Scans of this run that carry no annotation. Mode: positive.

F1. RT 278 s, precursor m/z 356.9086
m/z 90.977 [9999] / 220.934 [6030] / 288.921 [2854] / 80.948 [788] / 82.945 [653] / 127.129 [463] / 253.751 [453] / 111.907 [428] / 88.066 [422] / 320.335 [419]

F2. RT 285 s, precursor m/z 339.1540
m/z 339.154 [9999] / 90.977 [8627] / 80.948 [3437] / 204.957 [2064] / 327.029 [906] / 272.945 [903] / 62.982 [875] / 135.003 [852] / 314.874 [766] / 309.805 [765]

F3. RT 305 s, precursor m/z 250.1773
m/z 250.177 [9999] / 80.948 [3227] / 90.977 [1567] / 125.091 [687] / 108.918 [630] / 141.826 [614] / 184.010 [597] / 163.110 [585] / 84.927 [583] / 209.780 [577]

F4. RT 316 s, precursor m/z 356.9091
m/z 90.977 [9999] / 220.934 [6342] / 288.921 [1950] / 80.948 [1727] / 82.945 [1000] / 96.922 [501] / 280.826 [480] / 246.283 [477] / 303.373 [460] / 186.209 [458]

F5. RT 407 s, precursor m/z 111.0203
m/z 87.004 [9999] / 88.005 [7797] / 97.010 [4855] / 89.002 [3586] / 98.008 [3078] / 96.010 [1141] / 77.999 [765] / 70.066 [645] / 72.938 [539] / 106.015 [495]

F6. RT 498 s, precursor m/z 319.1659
m/z 319.166 [9999] / 184.889 [4409] / 90.977 [484] / 252.876 [484]

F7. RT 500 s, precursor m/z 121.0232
m/z 79.018 [9999] / 88.024 [5214] / 56.965 [2379] / 70.013 [2120]

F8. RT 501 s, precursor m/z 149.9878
m/z 128.019 [9999] / 100.025 [4626] / 88.005 [4594] / 97.010 [3059] / 105.003 [2088] / 110.009 [1891] / 115.964 [1775] / 113.964 [1753] / 126.972 [1644] / 87.004 [1600]

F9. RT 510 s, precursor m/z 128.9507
m/z 87.004 [9999] / 113.964 [7406] / 96.010 [1070] / 77.999 [872] / 86.007 [600] / 111.968 [446]

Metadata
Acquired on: Q Exactive
Study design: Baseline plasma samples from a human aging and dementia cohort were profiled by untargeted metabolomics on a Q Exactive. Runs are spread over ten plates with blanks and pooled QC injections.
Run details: run type: blank
Title: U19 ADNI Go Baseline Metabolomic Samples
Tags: plasma
MassIVE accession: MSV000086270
